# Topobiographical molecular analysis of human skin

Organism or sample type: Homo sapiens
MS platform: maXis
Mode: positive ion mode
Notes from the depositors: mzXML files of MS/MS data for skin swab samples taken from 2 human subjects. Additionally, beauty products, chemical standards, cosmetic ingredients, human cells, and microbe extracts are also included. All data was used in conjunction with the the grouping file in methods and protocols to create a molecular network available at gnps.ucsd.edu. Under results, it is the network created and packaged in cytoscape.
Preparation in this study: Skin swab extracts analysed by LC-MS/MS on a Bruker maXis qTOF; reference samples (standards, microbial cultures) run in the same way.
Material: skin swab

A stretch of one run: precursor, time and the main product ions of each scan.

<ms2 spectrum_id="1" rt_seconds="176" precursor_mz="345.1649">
<peak_list>
  <pt mz="105.033" intensity="22"/>
  <pt mz="106.037" intensity="4"/>
  <pt mz="109.982" intensity="4"/>
  <pt mz="115.057" intensity="3"/>
  <pt mz="137.058" intensity="4"/>
  <pt mz="163.074" intensity="43"/>
  <pt mz="163.131" intensity="9"/>
  <pt mz="164.078" intensity="7"/>
  <pt mz="164.139" intensity="6"/>
  <pt mz="166.980" intensity="3"/>
  <pt mz="181.050" intensity="8"/>
  <pt mz="182.049" intensity="5"/>
  <pt mz="185.114" intensity="100"/>
  <pt mz="186.117" intensity="7"/>
  <pt mz="191.035" intensity="8"/>
  <pt mz="320.114" intensity="4"/>
  <pt mz="325.094" intensity="4"/>
  <pt mz="343.086" intensity="6"/>
</peak_list>
</ms2>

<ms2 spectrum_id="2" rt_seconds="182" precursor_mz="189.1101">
<peak_list>
  <pt mz="97.100" intensity="19"/>
  <pt mz="107.085" intensity="12"/>
  <pt mz="111.080" intensity="2"/>
  <pt mz="125.095" intensity="100"/>
  <pt mz="126.099" intensity="12"/>
  <pt mz="135.079" intensity="5"/>
  <pt mz="143.105" intensity="4"/>
  <pt mz="153.090" intensity="7"/>
  <pt mz="171.101" intensity="61"/>
  <pt mz="172.104" intensity="5"/>
  <pt mz="189.111" intensity="35"/>
</peak_list>
</ms2>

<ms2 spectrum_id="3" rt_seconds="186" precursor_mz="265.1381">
<peak_list>
  <pt mz="92.053" intensity="3"/>
  <pt mz="95.081" intensity="3"/>
  <pt mz="105.070" intensity="4"/>
  <pt mz="129.068" intensity="4"/>
  <pt mz="139.077" intensity="4"/>
  <pt mz="149.096" intensity="4"/>
  <pt mz="149.977" intensity="4"/>
  <pt mz="153.095" intensity="4"/>
  <pt mz="155.107" intensity="7"/>
  <pt mz="167.113" intensity="4"/>
  <pt mz="175.008" intensity="4"/>
  <pt mz="176.043" intensity="3"/>
  <pt mz="205.081" intensity="3"/>
  <pt mz="209.116" intensity="16"/>
  <pt mz="229.141" intensity="13"/>
  <pt mz="249.146" intensity="22"/>
  <pt mz="263.126" intensity="7"/>
  <pt mz="265.140" intensity="100"/>
</peak_list>
</ms2>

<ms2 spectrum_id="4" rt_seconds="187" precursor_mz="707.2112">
<peak_list>
  <pt mz="123.080" intensity="11"/>
  <pt mz="133.060" intensity="11"/>
  <pt mz="181.048" intensity="22"/>
  <pt mz="182.051" intensity="11"/>
  <pt mz="185.130" intensity="13"/>
  <pt mz="199.056" intensity="13"/>
  <pt mz="203.115" intensity="9"/>
  <pt mz="302.102" intensity="10"/>
  <pt mz="343.103" intensity="25"/>
  <pt mz="349.126" intensity="11"/>
  <pt mz="351.175" intensity="10"/>
  <pt mz="365.136" intensity="100"/>
  <pt mz="366.136" intensity="35"/>
  <pt mz="367.145" intensity="9"/>
  <pt mz="367.204" intensity="17"/>
  <pt mz="424.244" intensity="9"/>
  <pt mz="429.271" intensity="9"/>
  <pt mz="646.552" intensity="9"/>
</peak_list>
</ms2>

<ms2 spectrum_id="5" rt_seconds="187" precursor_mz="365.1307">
<peak_list>
  <pt mz="91.054" intensity="4"/>
  <pt mz="105.032" intensity="4"/>
  <pt mz="115.057" intensity="4"/>
  <pt mz="121.095" intensity="6"/>
  <pt mz="143.107" intensity="4"/>
  <pt mz="164.075" intensity="4"/>
  <pt mz="171.109" intensity="4"/>
  <pt mz="177.092" intensity="4"/>
  <pt mz="200.114" intensity="5"/>
  <pt mz="249.106" intensity="4"/>
  <pt mz="277.210" intensity="4"/>
  <pt mz="285.155" intensity="4"/>
  <pt mz="292.198" intensity="4"/>
  <pt mz="297.147" intensity="4"/>
  <pt mz="349.203" intensity="4"/>
  <pt mz="363.172" intensity="6"/>
  <pt mz="363.216" intensity="5"/>
  <pt mz="365.135" intensity="100"/>
</peak_list>
</ms2>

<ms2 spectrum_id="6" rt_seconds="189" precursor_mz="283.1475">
<peak_list>
  <pt mz="107.053" intensity="5"/>
  <pt mz="107.084" intensity="6"/>
  <pt mz="108.076" intensity="6"/>
  <pt mz="109.066" intensity="5"/>
  <pt mz="119.086" intensity="10"/>
  <pt mz="154.075" intensity="7"/>
  <pt mz="155.099" intensity="6"/>
  <pt mz="163.111" intensity="5"/>
  <pt mz="164.062" intensity="6"/>
  <pt mz="165.066" intensity="10"/>
  <pt mz="167.047" intensity="5"/>
  <pt mz="191.107" intensity="6"/>
  <pt mz="209.114" intensity="7"/>
  <pt mz="253.082" intensity="22"/>
  <pt mz="265.142" intensity="9"/>
  <pt mz="269.134" intensity="7"/>
  <pt mz="281.129" intensity="10"/>
  <pt mz="283.150" intensity="100"/>
</peak_list>
</ms2>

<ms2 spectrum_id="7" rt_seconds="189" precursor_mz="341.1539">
<peak_list>
  <pt mz="97.064" intensity="7"/>
  <pt mz="105.033" intensity="35"/>
  <pt mz="106.033" intensity="10"/>
  <pt mz="107.049" intensity="10"/>
  <pt mz="119.097" intensity="8"/>
  <pt mz="133.071" intensity="7"/>
  <pt mz="163.074" intensity="100"/>
  <pt mz="164.078" intensity="7"/>
  <pt mz="181.051" intensity="17"/>
  <pt mz="207.140" intensity="7"/>
  <pt mz="208.083" intensity="7"/>
  <pt mz="247.165" intensity="10"/>
  <pt mz="263.195" intensity="8"/>
  <pt mz="294.162" intensity="9"/>
  <pt mz="303.154" intensity="8"/>
  <pt mz="339.174" intensity="13"/>
  <pt mz="339.211" intensity="7"/>
  <pt mz="341.156" intensity="37"/>
</peak_list>
</ms2>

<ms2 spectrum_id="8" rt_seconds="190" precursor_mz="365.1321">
<peak_list>
  <pt mz="107.050" intensity="6"/>
  <pt mz="113.057" intensity="5"/>
  <pt mz="115.077" intensity="5"/>
  <pt mz="123.044" intensity="5"/>
  <pt mz="147.046" intensity="5"/>
  <pt mz="163.081" intensity="6"/>
  <pt mz="164.113" intensity="5"/>
  <pt mz="167.066" intensity="9"/>
  <pt mz="197.854" intensity="6"/>
  <pt mz="209.152" intensity="6"/>
  <pt mz="221.091" intensity="6"/>
  <pt mz="248.141" intensity="11"/>
  <pt mz="302.102" intensity="8"/>
  <pt mz="316.079" intensity="5"/>
  <pt mz="331.157" intensity="6"/>
  <pt mz="345.137" intensity="6"/>
  <pt mz="363.211" intensity="8"/>
  <pt mz="365.134" intensity="100"/>
</peak_list>
</ms2>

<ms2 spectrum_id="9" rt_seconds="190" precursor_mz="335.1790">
<peak_list>
  <pt mz="133.106" intensity="8"/>
  <pt mz="149.060" intensity="21"/>
  <pt mz="150.063" intensity="9"/>
  <pt mz="159.086" intensity="10"/>
  <pt mz="204.108" intensity="8"/>
  <pt mz="207.114" intensity="8"/>
  <pt mz="220.106" intensity="8"/>
  <pt mz="237.145" intensity="8"/>
  <pt mz="263.166" intensity="9"/>
  <pt mz="277.112" intensity="8"/>
  <pt mz="283.158" intensity="8"/>
  <pt mz="299.172" intensity="11"/>
  <pt mz="315.143" intensity="9"/>
  <pt mz="317.098" intensity="8"/>
  <pt mz="317.178" intensity="9"/>
  <pt mz="333.133" intensity="9"/>
  <pt mz="333.211" intensity="10"/>
  <pt mz="335.182" intensity="100"/>
</peak_list>
</ms2>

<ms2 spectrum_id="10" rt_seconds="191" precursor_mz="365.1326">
<peak_list>
  <pt mz="122.032" intensity="4"/>
  <pt mz="133.066" intensity="4"/>
  <pt mz="137.059" intensity="5"/>
  <pt mz="138.060" intensity="3"/>
  <pt mz="151.041" intensity="4"/>
  <pt mz="163.074" intensity="6"/>
  <pt mz="165.086" intensity="4"/>
  <pt mz="167.068" intensity="4"/>
  <pt mz="195.092" intensity="5"/>
  <pt mz="213.046" intensity="4"/>
  <pt mz="232.144" intensity="4"/>
  <pt mz="235.107" intensity="4"/>
  <pt mz="313.104" intensity="7"/>
  <pt mz="319.144" intensity="4"/>
  <pt mz="321.158" intensity="4"/>
  <pt mz="342.214" intensity="4"/>
  <pt mz="363.178" intensity="6"/>
  <pt mz="365.137" intensity="100"/>
</peak_list>
</ms2>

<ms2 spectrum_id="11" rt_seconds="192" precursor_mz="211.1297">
<peak_list>
  <pt mz="99.043" intensity="20"/>
  <pt mz="103.049" intensity="8"/>
  <pt mz="105.032" intensity="18"/>
  <pt mz="111.081" intensity="10"/>
  <pt mz="125.099" intensity="10"/>
  <pt mz="149.058" intensity="100"/>
  <pt mz="149.097" intensity="19"/>
  <pt mz="150.064" intensity="15"/>
  <pt mz="151.075" intensity="15"/>
  <pt mz="151.110" intensity="20"/>
  <pt mz="153.086" intensity="10"/>
  <pt mz="154.088" intensity="8"/>
  <pt mz="167.103" intensity="15"/>
  <pt mz="168.067" intensity="9"/>
  <pt mz="181.050" intensity="9"/>
  <pt mz="189.017" intensity="9"/>
  <pt mz="195.100" intensity="16"/>
  <pt mz="209.111" intensity="12"/>
</peak_list>
</ms2>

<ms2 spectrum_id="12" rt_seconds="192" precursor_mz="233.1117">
<peak_list>
  <pt mz="120.082" intensity="54"/>
  <pt mz="126.103" intensity="63"/>
  <pt mz="151.951" intensity="69"/>
  <pt mz="157.086" intensity="69"/>
  <pt mz="174.049" intensity="100"/>
  <pt mz="182.076" intensity="80"/>
  <pt mz="187.062" intensity="57"/>
  <pt mz="197.010" intensity="69"/>
  <pt mz="198.025" intensity="69"/>
  <pt mz="202.071" intensity="69"/>
  <pt mz="217.091" intensity="66"/>
  <pt mz="217.125" intensity="60"/>
  <pt mz="218.128" intensity="66"/>
  <pt mz="219.019" intensity="69"/>
</peak_list>
</ms2>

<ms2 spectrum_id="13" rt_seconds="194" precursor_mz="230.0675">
<peak_list>
  <pt mz="105.033" intensity="46"/>
  <pt mz="106.036" intensity="6"/>
  <pt mz="149.059" intensity="100"/>
  <pt mz="150.063" intensity="18"/>
  <pt mz="160.989" intensity="3"/>
  <pt mz="197.010" intensity="4"/>
  <pt mz="211.095" intensity="59"/>
  <pt mz="212.099" intensity="13"/>
  <pt mz="213.099" intensity="2"/>
  <pt mz="215.021" intensity="4"/>
  <pt mz="230.069" intensity="31"/>
</peak_list>
</ms2>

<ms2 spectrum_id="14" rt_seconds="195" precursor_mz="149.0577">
<peak_list>
  <pt mz="105.033" intensity="36"/>
  <pt mz="106.037" intensity="5"/>
  <pt mz="108.019" intensity="2"/>
  <pt mz="110.009" intensity="1"/>
  <pt mz="124.040" intensity="1"/>
  <pt mz="132.002" intensity="2"/>
  <pt mz="147.117" intensity="1"/>
  <pt mz="149.059" intensity="100"/>
</peak_list>
</ms2>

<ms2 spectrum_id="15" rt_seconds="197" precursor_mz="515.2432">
<peak_list>
  <pt mz="129.104" intensity="11"/>
  <pt mz="133.100" intensity="20"/>
  <pt mz="135.084" intensity="13"/>
  <pt mz="137.095" intensity="28"/>
  <pt mz="151.037" intensity="12"/>
  <pt mz="163.057" intensity="20"/>
  <pt mz="165.125" intensity="12"/>
  <pt mz="191.141" intensity="100"/>
  <pt mz="209.151" intensity="16"/>
  <pt mz="247.074" intensity="11"/>
  <pt mz="267.116" intensity="13"/>
  <pt mz="289.089" intensity="18"/>
  <pt mz="306.148" intensity="11"/>
  <pt mz="307.097" intensity="22"/>
  <pt mz="353.209" intensity="9"/>
  <pt mz="455.204" intensity="10"/>
  <pt mz="465.251" intensity="13"/>
  <pt mz="498.241" intensity="12"/>
</peak_list>
</ms2>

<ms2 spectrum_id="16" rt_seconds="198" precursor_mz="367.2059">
<peak_list>
  <pt mz="109.097" intensity="5"/>
  <pt mz="132.957" intensity="6"/>
  <pt mz="147.053" intensity="6"/>
  <pt mz="152.046" intensity="5"/>
  <pt mz="167.073" intensity="6"/>
  <pt mz="207.098" intensity="7"/>
  <pt mz="208.098" intensity="6"/>
  <pt mz="211.087" intensity="6"/>
  <pt mz="239.136" intensity="6"/>
  <pt mz="251.126" intensity="28"/>
  <pt mz="252.130" intensity="10"/>
  <pt mz="291.149" intensity="6"/>
  <pt mz="309.169" intensity="19"/>
  <pt mz="310.175" intensity="6"/>
  <pt mz="349.196" intensity="8"/>
  <pt mz="365.135" intensity="100"/>
  <pt mz="365.194" intensity="32"/>
  <pt mz="367.208" intensity="87"/>
</peak_list>
</ms2>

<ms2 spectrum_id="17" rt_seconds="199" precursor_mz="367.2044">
<peak_list>
  <pt mz="99.078" intensity="5"/>
  <pt mz="143.090" intensity="9"/>
  <pt mz="201.072" intensity="5"/>
  <pt mz="208.101" intensity="7"/>
  <pt mz="209.115" intensity="6"/>
  <pt mz="216.104" intensity="5"/>
  <pt mz="225.111" intensity="8"/>
  <pt mz="248.148" intensity="6"/>
  <pt mz="251.125" intensity="27"/>
  <pt mz="252.122" intensity="8"/>
  <pt mz="291.159" intensity="6"/>
  <pt mz="309.169" intensity="16"/>
  <pt mz="310.169" intensity="11"/>
  <pt mz="331.179" intensity="6"/>
  <pt mz="365.051" intensity="6"/>
  <pt mz="365.137" intensity="100"/>
  <pt mz="365.192" intensity="12"/>
  <pt mz="367.209" intensity="81"/>
</peak_list>
</ms2>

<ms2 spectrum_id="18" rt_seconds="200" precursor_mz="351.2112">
<peak_list>
  <pt mz="93.073" intensity="4"/>
  <pt mz="109.060" intensity="3"/>
  <pt mz="123.079" intensity="3"/>
  <pt mz="137.062" intensity="3"/>
  <pt mz="141.054" intensity="3"/>
  <pt mz="143.109" intensity="3"/>
  <pt mz="164.072" intensity="3"/>
  <pt mz="185.116" intensity="4"/>
  <pt mz="210.125" intensity="5"/>
  <pt mz="235.098" intensity="5"/>
  <pt mz="250.005" intensity="3"/>
  <pt mz="295.152" intensity="4"/>
  <pt mz="312.199" intensity="3"/>
  <pt mz="313.138" intensity="3"/>
  <pt mz="333.201" intensity="6"/>
  <pt mz="349.159" intensity="6"/>
  <pt mz="349.196" intensity="10"/>
  <pt mz="351.213" intensity="100"/>
</peak_list>
</ms2>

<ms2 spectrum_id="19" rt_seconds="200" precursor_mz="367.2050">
<peak_list>
  <pt mz="107.085" intensity="3"/>
  <pt mz="135.080" intensity="4"/>
  <pt mz="161.131" intensity="3"/>
  <pt mz="167.073" intensity="3"/>
  <pt mz="171.074" intensity="3"/>
  <pt mz="179.020" intensity="4"/>
  <pt mz="198.114" intensity="3"/>
  <pt mz="201.080" intensity="4"/>
  <pt mz="251.126" intensity="11"/>
  <pt mz="252.125" intensity="6"/>
  <pt mz="253.162" intensity="4"/>
  <pt mz="306.075" intensity="4"/>
  <pt mz="309.166" intensity="12"/>
  <pt mz="310.170" intensity="4"/>
  <pt mz="331.182" intensity="5"/>
  <pt mz="365.136" intensity="100"/>
  <pt mz="365.191" intensity="33"/>
  <pt mz="367.209" intensity="66"/>
</peak_list>
</ms2>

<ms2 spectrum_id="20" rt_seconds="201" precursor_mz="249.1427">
<peak_list>
  <pt mz="105.028" intensity="6"/>
  <pt mz="106.064" intensity="6"/>
  <pt mz="107.088" intensity="8"/>
  <pt mz="116.062" intensity="7"/>
  <pt mz="123.043" intensity="8"/>
  <pt mz="143.109" intensity="6"/>
  <pt mz="147.077" intensity="7"/>
  <pt mz="150.062" intensity="8"/>
  <pt mz="160.051" intensity="11"/>
  <pt mz="161.054" intensity="8"/>
  <pt mz="163.060" intensity="8"/>
  <pt mz="182.974" intensity="7"/>
  <pt mz="189.085" intensity="6"/>
  <pt mz="202.116" intensity="9"/>
  <pt mz="205.155" intensity="6"/>
  <pt mz="217.092" intensity="8"/>
  <pt mz="235.101" intensity="8"/>
  <pt mz="249.145" intensity="100"/>
</peak_list>
</ms2>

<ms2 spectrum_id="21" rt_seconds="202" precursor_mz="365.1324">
<peak_list>
  <pt mz="136.060" intensity="3"/>
  <pt mz="143.085" intensity="5"/>
  <pt mz="155.106" intensity="3"/>
  <pt mz="161.091" intensity="3"/>
  <pt mz="183.103" intensity="4"/>
  <pt mz="185.107" intensity="3"/>
  <pt mz="211.077" intensity="3"/>
  <pt mz="214.074" intensity="3"/>
  <pt mz="239.037" intensity="3"/>
  <pt mz="249.138" intensity="3"/>
  <pt mz="251.125" intensity="9"/>
  <pt mz="265.144" intensity="5"/>
  <pt mz="275.103" intensity="3"/>
  <pt mz="309.167" intensity="4"/>
  <pt mz="313.120" intensity="4"/>
  <pt mz="345.199" intensity="4"/>
  <pt mz="363.180" intensity="5"/>
  <pt mz="365.134" intensity="100"/>
</peak_list>
</ms2>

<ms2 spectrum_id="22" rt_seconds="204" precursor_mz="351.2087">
<peak_list>
  <pt mz="133.082" intensity="7"/>
  <pt mz="138.998" intensity="7"/>
  <pt mz="144.035" intensity="6"/>
  <pt mz="152.083" intensity="7"/>
  <pt mz="162.069" intensity="7"/>
  <pt mz="193.120" intensity="6"/>
  <pt mz="198.125" intensity="8"/>
  <pt mz="215.070" intensity="6"/>
  <pt mz="237.157" intensity="7"/>
  <pt mz="252.131" intensity="7"/>
  <pt mz="287.193" intensity="6"/>
  <pt mz="293.135" intensity="9"/>
  <pt mz="310.137" intensity="7"/>
  <pt mz="333.210" intensity="10"/>
  <pt mz="334.210" intensity="9"/>
  <pt mz="349.155" intensity="15"/>
  <pt mz="349.199" intensity="16"/>
  <pt mz="351.211" intensity="100"/>
</peak_list>
</ms2>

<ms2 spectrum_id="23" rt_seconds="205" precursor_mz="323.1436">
<peak_list>
  <pt mz="109.062" intensity="5"/>
  <pt mz="155.040" intensity="4"/>
  <pt mz="159.013" intensity="4"/>
  <pt mz="177.129" intensity="5"/>
  <pt mz="187.109" intensity="5"/>
  <pt mz="229.092" intensity="4"/>
  <pt mz="247.165" intensity="6"/>
  <pt mz="251.087" intensity="4"/>
  <pt mz="257.087" intensity="5"/>
  <pt mz="259.163" intensity="6"/>
  <pt mz="267.119" intensity="5"/>
  <pt mz="269.173" intensity="4"/>
  <pt mz="285.276" intensity="5"/>
  <pt mz="289.178" intensity="5"/>
  <pt mz="298.183" intensity="4"/>
  <pt mz="307.184" intensity="5"/>
  <pt mz="321.167" intensity="13"/>
  <pt mz="323.146" intensity="100"/>
</peak_list>
</ms2>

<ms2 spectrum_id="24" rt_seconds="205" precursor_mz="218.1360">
<peak_list>
  <pt mz="101.058" intensity="3"/>
  <pt mz="105.031" intensity="4"/>
  <pt mz="111.043" intensity="21"/>
  <pt mz="112.046" intensity="4"/>
  <pt mz="121.030" intensity="2"/>
  <pt mz="127.106" intensity="2"/>
  <pt mz="129.053" intensity="21"/>
  <pt mz="131.061" intensity="2"/>
  <pt mz="166.090" intensity="3"/>
  <pt mz="183.102" intensity="10"/>
  <pt mz="184.104" intensity="2"/>
  <pt mz="198.092" intensity="2"/>
  <pt mz="201.111" intensity="100"/>
  <pt mz="202.114" intensity="12"/>
  <pt mz="203.115" intensity="3"/>
  <pt mz="205.052" intensity="2"/>
  <pt mz="209.057" intensity="2"/>
  <pt mz="216.069" intensity="4"/>
</peak_list>
</ms2>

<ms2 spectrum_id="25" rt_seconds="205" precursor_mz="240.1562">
<peak_list>
  <pt mz="101.061" intensity="10"/>
  <pt mz="105.033" intensity="6"/>
  <pt mz="111.041" intensity="21"/>
  <pt mz="129.054" intensity="37"/>
  <pt mz="154.118" intensity="6"/>
  <pt mz="163.074" intensity="20"/>
  <pt mz="165.089" intensity="7"/>
  <pt mz="177.055" intensity="4"/>
  <pt mz="183.103" intensity="10"/>
  <pt mz="194.154" intensity="6"/>
  <pt mz="197.033" intensity="4"/>
  <pt mz="201.111" intensity="100"/>
  <pt mz="202.113" intensity="6"/>
  <pt mz="207.101" intensity="6"/>
  <pt mz="222.152" intensity="7"/>
  <pt mz="223.095" intensity="7"/>
  <pt mz="223.129" intensity="6"/>
  <pt mz="238.099" intensity="5"/>
</peak_list>
</ms2>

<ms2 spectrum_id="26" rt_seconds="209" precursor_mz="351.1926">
<peak_list>
  <pt mz="113.060" intensity="12"/>
  <pt mz="139.037" intensity="34"/>
  <pt mz="154.121" intensity="43"/>
  <pt mz="170.055" intensity="33"/>
  <pt mz="171.065" intensity="100"/>
  <pt mz="181.132" intensity="78"/>
  <pt mz="182.138" intensity="13"/>
  <pt mz="193.076" intensity="17"/>
  <pt mz="211.134" intensity="17"/>
  <pt mz="225.112" intensity="29"/>
  <pt mz="227.116" intensity="17"/>
  <pt mz="253.103" intensity="34"/>
  <pt mz="256.112" intensity="13"/>
  <pt mz="293.172" intensity="13"/>
  <pt mz="331.213" intensity="13"/>
  <pt mz="333.239" intensity="14"/>
  <pt mz="349.162" intensity="35"/>
  <pt mz="349.198" intensity="53"/>
</peak_list>
</ms2>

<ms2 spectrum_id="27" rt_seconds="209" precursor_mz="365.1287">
<peak_list>
  <pt mz="95.047" intensity="33"/>
  <pt mz="109.064" intensity="33"/>
  <pt mz="145.100" intensity="53"/>
  <pt mz="155.107" intensity="33"/>
  <pt mz="187.133" intensity="42"/>
  <pt mz="203.096" intensity="32"/>
  <pt mz="239.176" intensity="32"/>
  <pt mz="263.040" intensity="33"/>
  <pt mz="286.086" intensity="33"/>
  <pt mz="287.162" intensity="34"/>
  <pt mz="291.196" intensity="36"/>
  <pt mz="296.099" intensity="34"/>
  <pt mz="301.101" intensity="38"/>
  <pt mz="310.193" intensity="38"/>
  <pt mz="321.093" intensity="38"/>
  <pt mz="347.204" intensity="43"/>
  <pt mz="363.180" intensity="100"/>
  <pt mz="363.219" intensity="32"/>
</peak_list>
</ms2>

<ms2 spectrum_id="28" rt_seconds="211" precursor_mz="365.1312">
<peak_list>
  <pt mz="109.101" intensity="5"/>
  <pt mz="118.989" intensity="3"/>
  <pt mz="124.087" intensity="3"/>
  <pt mz="133.101" intensity="3"/>
  <pt mz="165.091" intensity="4"/>
  <pt mz="181.085" intensity="4"/>
  <pt mz="183.099" intensity="5"/>
  <pt mz="192.096" intensity="3"/>
  <pt mz="200.084" intensity="3"/>
  <pt mz="207.103" intensity="3"/>
  <pt mz="223.092" intensity="3"/>
  <pt mz="243.094" intensity="3"/>
  <pt mz="331.184" intensity="3"/>
  <pt mz="345.167" intensity="3"/>
  <pt mz="347.226" intensity="3"/>
  <pt mz="363.179" intensity="10"/>
  <pt mz="363.213" intensity="5"/>
  <pt mz="365.135" intensity="100"/>
</peak_list>
</ms2>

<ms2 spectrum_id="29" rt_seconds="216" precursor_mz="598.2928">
<peak_list>
  <pt mz="105.071" intensity="4"/>
  <pt mz="107.051" intensity="5"/>
  <pt mz="124.999" intensity="9"/>
  <pt mz="184.072" intensity="78"/>
  <pt mz="209.118" intensity="5"/>
  <pt mz="228.106" intensity="5"/>
  <pt mz="245.134" intensity="8"/>
  <pt mz="255.162" intensity="5"/>
  <pt mz="309.214" intensity="5"/>
  <pt mz="369.260" intensity="5"/>
  <pt mz="373.202" intensity="6"/>
  <pt mz="417.113" intensity="5"/>
  <pt mz="430.170" intensity="5"/>
  <pt mz="528.176" intensity="5"/>
  <pt mz="574.329" intensity="5"/>
  <pt mz="595.344" intensity="8"/>
  <pt mz="596.346" intensity="8"/>
  <pt mz="598.299" intensity="100"/>
</peak_list>
</ms2>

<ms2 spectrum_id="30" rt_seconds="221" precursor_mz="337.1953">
<peak_list>
  <pt mz="112.085" intensity="7"/>
  <pt mz="138.055" intensity="8"/>
  <pt mz="141.092" intensity="8"/>
  <pt mz="152.030" intensity="10"/>
  <pt mz="160.000" intensity="8"/>
  <pt mz="189.138" intensity="8"/>
  <pt mz="195.993" intensity="8"/>
  <pt mz="203.110" intensity="8"/>
  <pt mz="217.158" intensity="9"/>
  <pt mz="230.050" intensity="8"/>
  <pt mz="232.090" intensity="9"/>
  <pt mz="247.175" intensity="11"/>
  <pt mz="251.100" intensity="8"/>
  <pt mz="261.190" intensity="8"/>
  <pt mz="283.195" intensity="8"/>
  <pt mz="317.203" intensity="8"/>
  <pt mz="335.186" intensity="25"/>
  <pt mz="337.198" intensity="100"/>
</peak_list>
</ms2>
